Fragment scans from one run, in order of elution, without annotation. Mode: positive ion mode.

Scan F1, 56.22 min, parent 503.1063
147.0652  6, 149.0445  100, 167.0550  31, 221.0836  19, 225.0427  3, 239.0941  12, 281.0505  51, 299.0610  86, 326.9647  12, 341.0168  11, 344.9754  49, 359.0277  21, 415.0355  35

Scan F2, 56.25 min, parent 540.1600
149.0444  56, 150.0434  14, 151.0410  37, 167.0550  17, 169.0515  14, 221.0838  7, 223.0776  8, 225.0591  10, 281.0500  18, 282.0515  18, 283.0475  60, 284.0484  21, 285.0445  23, 299.0608  26, 300.0612  24, 301.0580  100, 302.0584  31, 303.0555  41, 346.9730  19, 347.9713  7, 348.9700  18, 361.0249  14, 362.0270  7, 363.0233  14, 417.0336  27, 418.0335  17, 419.0317  64, 522.5602  12

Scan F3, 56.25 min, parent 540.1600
281.0718  2, 282.0323  2, 283.0504  10, 284.0334  3, 285.0455  4, 506.1794  3, 507.1716  33, 521.5928  2, 523.1466  100, 523.8627  3

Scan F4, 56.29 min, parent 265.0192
95.0559  5, 111.1008  2, 132.1339  39, 133.1785  72, 135.1478  6, 137.1709  6, 140.0604  4, 149.1361  7, 151.1369  8, 161.0375  4, 167.0813  12, 177.1195  3, 180.0119  2, 195.1692  2, 201.1254  2, 205.1489  21, 206.1993  5, 207.0819  3, 209.1514  5, 219.1216  10, 223.1157  8, 237.1977  9, 246.2456  3, 247.2343  100, 247.9615  8, 249.0393  9

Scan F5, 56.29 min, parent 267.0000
224.9784  100

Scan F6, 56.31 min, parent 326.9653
98.9840  2, 153.0694  1, 215.0690  1, 229.0999  1, 233.0355  2, 251.0460  1, 296.9143  1, 311.9399  2, 326.9642  100

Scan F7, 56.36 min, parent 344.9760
81.1155  4, 123.1330  4, 163.0921  5, 167.1661  4, 177.0882  5, 192.1357  4, 223.1305  16, 241.0981  12, 249.1734  9, 253.2705  5, 255.2841  7, 265.1899  7, 287.2675  17, 289.2437  8, 303.3033  9, 316.0024  6, 317.3084  5, 327.3342  100, 328.3762  31, 331.3187  4

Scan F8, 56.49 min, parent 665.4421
184.0976  8, 184.9841  2, 283.2933  5, 309.3087  44, 310.3669  21, 311.3194  3, 534.2645  2, 535.5451  9, 536.6091  11, 552.4853  5, 553.5021  13, 555.6364  4, 570.4785  3, 581.6321  5, 587.6304  2, 591.5583  3, 605.6769  6, 606.8277  4, 607.6505  16, 608.5491  30, 609.5190  100, 619.7565  3, 629.7708  5, 630.7130  16, 646.8244  18, 647.7568  57, 648.7006  17, 649.6411  3

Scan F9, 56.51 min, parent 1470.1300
734.6990  84, 735.6681  100, 736.6385  24, 748.6838  13, 749.6918  15, 750.6897  4, 917.8304  5, 918.7799  6, 919.7671  2, 1410.2406  4, 1411.2629  3

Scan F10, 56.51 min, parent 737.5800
124.9995  7, 184.0728  100, 185.0763  35, 186.0770  27, 187.0806  3

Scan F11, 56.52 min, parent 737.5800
184.0096  100, 185.0065  37, 186.0294  27, 187.0844  3, 378.3219  2, 719.7440  3

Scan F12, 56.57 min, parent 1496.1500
734.7295  84, 735.7354  93, 736.7186  22, 748.7247  11, 749.7529  14, 750.7843  4, 760.7229  82, 761.7014  100, 762.6890  27, 774.7496  12, 775.7456  15, 776.7201  4, 917.7723  5, 918.7819  6, 919.7822  2, 943.7704  4, 944.8202  7, 1436.2836  8, 1437.2882  5

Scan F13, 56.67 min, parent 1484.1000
716.5856  3, 718.7271  14, 720.8149  3, 721.6851  7, 722.6361  4, 723.9736  3, 734.7845  11, 735.7350  8, 736.6942  19, 737.7986  11, 738.5806  3, 746.6584  4, 747.7684  10, 748.6813  16, 749.8156  20, 750.7015  3, 760.7506  100, 761.6700  11, 762.8308  6, 766.6935  9, 768.6422  13, 946.7747  3, 1425.1633  4

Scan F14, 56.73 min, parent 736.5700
124.9994  2, 184.0727  100, 185.0763  25, 186.0770  10

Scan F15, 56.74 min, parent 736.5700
184.0421  100, 185.0155  30, 186.0209  13

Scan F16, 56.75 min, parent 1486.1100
692.8532  4, 718.7699  47, 724.7053  8, 732.9232  10, 734.6971  4, 737.8407  5, 742.6413  4, 743.7166  5, 760.8821  32, 761.7621  100, 762.7758  49, 766.8129  4, 767.6847  7, 768.6993  62, 769.7617  5, 770.8839  7, 782.7493  9, 783.6410  4, 786.9871  5, 794.5693  5, 901.8298  4, 934.7203  8, 950.8230  4, 984.9857  5, 1118.4958  4, 1242.5228  8, 1427.5193  5, 1433.1045  4

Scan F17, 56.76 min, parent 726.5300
361.2917  16, 362.3798  32, 363.2855  17, 364.2727  81, 365.2659  100, 366.2738  50, 585.6415  2, 601.6162  4, 602.6602  3, 667.4839  6, 707.6439  25, 708.6100  52, 709.5394  2

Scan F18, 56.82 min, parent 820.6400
184.0908  100, 185.0743  23, 186.1252  5, 553.3932  3, 554.5250  3, 609.6714  5, 635.7173  2, 637.7176  9, 640.7091  2, 677.6351  5, 678.7179  9, 679.6982  93, 760.8408  3, 761.6738  64, 762.7153  6, 802.8715  7, 803.8148  7

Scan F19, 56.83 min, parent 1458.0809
551.6354  8, 574.6960  7, 625.4645  6, 647.7759  2, 698.8903  3, 718.8071  6, 721.8276  3, 722.6913  2, 727.5908  2, 734.8035  100, 735.7498  10, 754.4642  3, 760.9395  7, 762.8855  12, 766.8448  3, 783.5493  2, 793.8041  2, 805.8766  6, 849.8779  6, 976.7463  2, 1031.0123  3, 1093.9869  5, 1107.0692  2, 1222.6038  4, 1264.9996  4, 1423.5854  9, 1440.4171  6

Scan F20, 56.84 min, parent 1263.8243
339.2977  19, 504.4619  9, 617.6439  33, 654.4027  8, 659.6713  22, 729.5824  15, 734.8011  12, 768.6862  10, 810.8334  27, 838.7325  17, 925.9536  13, 956.0277  57, 956.7137  9, 971.9690  76, 972.9178  100, 1003.8665  5, 1006.7976  12, 1204.2900  16, 1219.1368  31, 1222.9396  11, 1228.3202  17, 1246.0413  31, 1246.7760  13

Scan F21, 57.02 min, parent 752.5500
361.2648  7, 362.3073  17, 363.3219  11, 364.2919  77, 365.3019  100, 366.3010  52, 369.3227  3, 387.3043  24, 388.3250  50, 389.3262  40, 390.2922  44, 391.3233  73, 392.4297  58, 611.5965  19, 693.5598  13, 709.6549  6, 732.6743  3, 734.6376  83, 735.7197  3

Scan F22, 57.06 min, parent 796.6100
184.0331  100, 184.9951  21, 186.0928  9, 655.6386  4, 737.7196  6, 753.5836  21

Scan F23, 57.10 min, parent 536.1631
147.0650  3, 149.0443  55, 167.0549  15, 221.0834  11, 223.0627  10, 225.0420  4, 239.0940  7, 281.0503  61, 299.0608  100, 326.9647  6, 341.0167  8, 344.9751  23, 355.0683  3, 359.0274  15, 415.0353  40

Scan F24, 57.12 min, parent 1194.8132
563.2843  18, 619.3701  23, 675.4526  37, 729.3092  64, 731.5138  56, 783.8090  3, 785.2966  96, 786.3193  2, 787.5441  11, 839.4634  2, 840.2616  5, 841.3292  100, 842.0789  4, 843.6783  8, 895.4374  2, 896.4060  5, 897.4750  57, 898.4391  2, 899.7057  10, 953.1571  9, 953.8186  10

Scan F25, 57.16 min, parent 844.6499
171.1965  3, 184.0736  12, 220.1416  2, 281.2751  4, 365.3590  2, 483.3416  2, 503.1618  3, 504.5452  2, 506.7239  5, 587.7031  2, 588.5347  3, 589.5597  3, 625.9768  2, 629.7279  3, 640.2273  2, 657.8395  3, 659.7903  52, 682.7166  2, 703.6722  100, 724.0106  3, 781.2773  4, 784.7307  9, 785.6416  40, 786.7316  47, 787.5962  4, 808.8490  3, 826.8226  18, 827.7552  5

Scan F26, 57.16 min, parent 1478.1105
716.6522  4, 717.7281  8, 718.6810  97, 719.6281  2, 732.5840  10, 734.6827  2, 744.7609  6, 760.6692  100, 761.7085  10, 774.6874  10, 786.6080  4, 901.8783  5, 943.7942  7, 1419.4015  4

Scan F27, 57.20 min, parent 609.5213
279.3049  28, 281.1661  6, 296.3631  4, 305.3337  12, 355.1252  100, 371.2071  6, 553.5399  10, 577.3239  6, 590.7974  30, 591.7673  45, 592.6772  5

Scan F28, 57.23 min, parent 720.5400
183.9916  73, 184.9685  10, 551.6995  2, 577.5892  11, 578.6364  25, 579.6024  100, 702.1912  4

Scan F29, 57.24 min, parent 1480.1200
577.6971  11, 589.7469  3, 692.7476  3, 718.6581  100, 719.6941  75, 720.6404  69, 730.7961  3, 732.7236  9, 733.8895  12, 734.7640  24, 735.6794  6, 744.7261  6, 745.7512  7, 746.7764  22, 748.6342  7, 760.6798  87, 761.6762  71, 762.6476  47, 774.7236  15, 775.8302  11, 804.9767  3, 884.9159  3, 902.0194  3, 943.7413  9, 944.7533  10, 945.7271  5, 1420.3425  6, 1421.3575  11

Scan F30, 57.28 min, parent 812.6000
184.0324  100, 184.9900  26, 185.9865  9, 208.0370  5, 605.6525  6, 627.7135  31, 629.7422  2, 714.7717  6, 725.6415  8, 752.6754  3, 753.6072  10

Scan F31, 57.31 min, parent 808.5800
146.9814  23, 184.0729  100, 603.5334  11, 625.5154  32, 749.5071  21, 808.5816  16

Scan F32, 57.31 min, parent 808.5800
184.0309  10, 625.6439  17, 749.6285  100, 750.6354  3

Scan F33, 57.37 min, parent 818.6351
184.0855  67, 255.2993  4, 309.2501  4, 413.3745  2, 504.4886  2, 550.4288  2, 552.4120  10, 605.6429  2, 633.6885  27, 635.6144  5, 677.6382  100, 759.0634  3, 759.7471  14, 760.7496  51, 800.7943  11, 801.7192  3

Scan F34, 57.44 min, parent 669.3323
277.2705  8, 295.2844  78, 340.0361  25, 650.1025  2, 650.7980  5, 652.2739  100

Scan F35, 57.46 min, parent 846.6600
95.0851  5, 97.1009  3, 109.1009  4, 121.1007  2, 124.9991  4, 146.9814  4, 158.1172  6, 184.0725  100, 185.0758  4, 196.0730  3, 246.0877  7, 281.2465  10, 282.2494  12, 309.2775  13, 310.2811  12, 311.2854  3, 423.1865  2, 591.5337  10

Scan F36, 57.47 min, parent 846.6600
184.0905  7, 256.0977  5, 281.2416  5, 282.3306  2, 309.3192  5, 539.1576  2, 564.4534  4, 591.6489  100, 592.5439  4, 659.7720  2, 661.8384  26, 663.7657  4, 705.0419  4, 705.8424  18, 775.6527  3, 787.5811  26, 788.7410  7, 814.8092  4, 828.8776  10

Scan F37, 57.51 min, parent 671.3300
297.3005  14, 340.1013  6, 341.1608  4, 342.1660  13, 652.6993  6, 654.2766  100

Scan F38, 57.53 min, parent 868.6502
130.9613  5, 184.0727  100, 215.9893  6, 227.1984  7, 246.0879  79, 256.1384  5, 259.0565  5, 261.0934  5, 309.2766  9, 463.3338  5, 482.3410  8, 504.3358  9, 683.5979  17, 685.4065  12

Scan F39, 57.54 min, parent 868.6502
184.1342  4, 246.1570  9, 479.4001  3, 482.4402  6, 504.5424  8, 506.6551  2, 586.4518  5, 611.6797  2, 612.6914  6, 613.6482  11, 682.8295  4, 683.7346  100, 685.6737  3, 727.7690  9, 737.7059  4, 808.9003  7, 809.6163  5, 810.7360  30, 819.8832  5, 836.8632  7, 850.7977  23, 851.7253  4

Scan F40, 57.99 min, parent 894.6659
318.2252  3, 506.5543  5, 507.6788  4, 508.4676  4, 591.6924  4, 605.6139  14, 637.8141  3, 638.6902  10, 639.7257  38, 709.7721  47, 711.7225  8, 749.8027  7, 753.8395  12, 761.8420  22, 762.6908  57, 763.7454  100, 773.7286  13, 774.9386  5, 777.7407  4, 836.7832  41, 841.7721  4, 849.0802  7, 858.8431  7, 859.9419  6, 862.9093  5, 876.2200  8, 877.0087  34, 877.9635  12

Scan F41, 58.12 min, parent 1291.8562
515.7897  3, 572.9005  2, 584.7040  5, 598.4794  2, 602.6807  2, 798.5125  2, 829.7275  2, 837.8864  3, 922.0524  2, 926.9486  3, 996.7823  9, 997.8168  8, 998.8800  39, 999.9166  59, 1001.0021  100, 1088.9520  5, 1117.3182  2, 1132.1276  3, 1162.2075  3, 1204.0984  5, 1234.0253  3, 1248.0769  3, 1260.2192  4, 1273.4935  5, 1274.1284  7, 1275.0192  6

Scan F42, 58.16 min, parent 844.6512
184.1619  5, 246.2503  3, 474.3083  3, 506.5978  2, 548.8303  2, 589.7377  7, 657.6802  6, 659.7201  100, 662.7057  2, 682.8091  3, 685.8132  3, 700.6689  3, 703.7061  33, 759.8004  2, 768.8575  3, 785.7584  14, 786.7806  79, 801.6549  4, 805.4323  2, 812.8588  2, 816.8826  3, 825.9728  4, 827.1338  5, 828.0355  10

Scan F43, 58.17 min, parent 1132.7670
231.0520  26, 386.3429  29, 395.4460  27, 459.3452  41, 480.1877  26, 504.3500  48, 506.3284  37, 507.0098  26, 513.4664  32, 524.4152  27, 550.3811  63, 595.6022  32, 605.7321  46, 667.0073  33, 733.1306  49, 735.7617  32, 787.0317  35, 789.6735  29, 799.2598  45, 807.7146  32, 826.5333  27, 845.6169  35, 1058.9531  31, 1061.9690  38, 1078.7467  27, 1096.9606  26, 1115.1248  100, 1116.0433  59

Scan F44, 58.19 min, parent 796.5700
184.0733  19, 185.1220  2, 264.2975  5, 265.2965  4, 613.6896  4, 614.7582  3, 615.7354  12, 616.7528  9, 633.7924  4, 634.8740  3, 653.7145  8, 654.7406  13, 655.6931  100, 656.5820  2, 737.6182  26

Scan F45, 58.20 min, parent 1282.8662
364.2909  13, 438.2620  30, 496.4409  18, 552.7217  12, 564.4478  16, 655.7899  13, 666.6500  20, 674.2451  17, 675.5131  12, 676.6826  16, 700.4867  14, 786.5459  17, 787.8662  59, 808.3881  12, 894.7080  15, 915.9797  14, 917.8855  19, 991.0662  24, 991.9760  100, 1052.1447  18, 1058.9785  13, 1080.1813  14, 1085.5486  16, 1226.9590  12, 1236.9126  27, 1250.1523  12, 1251.1598  13, 1265.2872  77

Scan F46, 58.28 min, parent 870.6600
95.0856  6, 109.1011  4, 123.1166  2, 184.0728  53, 246.0881  8, 307.2625  61, 309.2780  100

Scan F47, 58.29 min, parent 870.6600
184.1262  10, 246.0914  5, 262.1453  2, 288.2632  2, 307.2772  66, 309.2890  100, 310.1814  3, 351.3179  4, 353.4324  3, 395.4238  2, 508.5976  2, 510.5292  2, 614.8002  2, 615.7115  4, 684.8081  5, 685.7715  44, 729.7014  75, 730.5339  3, 739.8679  3, 749.6549  3, 811.0052  7, 811.7065  7, 812.8511  14, 826.7128  3, 835.6482  4, 838.8192  4, 852.8123  21, 853.7869  8

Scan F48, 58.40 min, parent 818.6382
184.0306  49, 550.4478  6, 633.6954  100, 676.7334  2, 677.6942  28, 759.1028  3, 759.7206  25, 760.7919  9, 775.6794  12, 800.8071  8, 801.8577  3

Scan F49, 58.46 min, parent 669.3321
277.3307  7, 295.2943  67, 339.9983  26, 538.6770  2, 552.7170  3, 613.5527  7, 650.8817  14, 652.2376  100

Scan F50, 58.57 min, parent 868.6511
246.1353  6, 255.2583  2, 506.3347  3, 507.4585  5, 508.4420  4, 577.6432  2, 584.3239  3, 600.6083  2, 612.7806  5, 613.6720  44, 683.7145  100, 685.7054  3, 727.7175  4, 808.7366  5, 809.6797  7, 810.8123  13, 825.1835  3, 825.8116  3, 836.6859  3, 850.6453  24, 851.8062  7

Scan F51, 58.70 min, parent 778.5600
91.0538  3, 93.0698  3, 95.0851  3, 107.0853  4, 119.0859  2, 184.0728  100, 185.0766  29, 186.0772  27, 187.0802  7, 255.2282  2, 283.2625  8, 294.3145  5, 295.3179  3, 311.2904  2, 385.2739  6, 386.2757  14, 387.2800  8, 389.3042  10, 393.2911  4, 591.5182  3

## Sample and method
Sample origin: Homo sapiens
MS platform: LTQ Orbitrap Velos
Study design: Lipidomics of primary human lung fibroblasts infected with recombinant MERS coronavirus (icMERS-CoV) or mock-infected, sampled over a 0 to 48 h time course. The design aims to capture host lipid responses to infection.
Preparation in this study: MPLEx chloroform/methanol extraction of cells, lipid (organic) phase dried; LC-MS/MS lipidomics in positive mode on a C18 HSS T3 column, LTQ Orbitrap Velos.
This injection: treatment: icMERS-CoV infection; time: 24 h; method: lipidomics LC-MS/MS, HSST3 column, positive mode; material: primary lung fibroblasts
Study: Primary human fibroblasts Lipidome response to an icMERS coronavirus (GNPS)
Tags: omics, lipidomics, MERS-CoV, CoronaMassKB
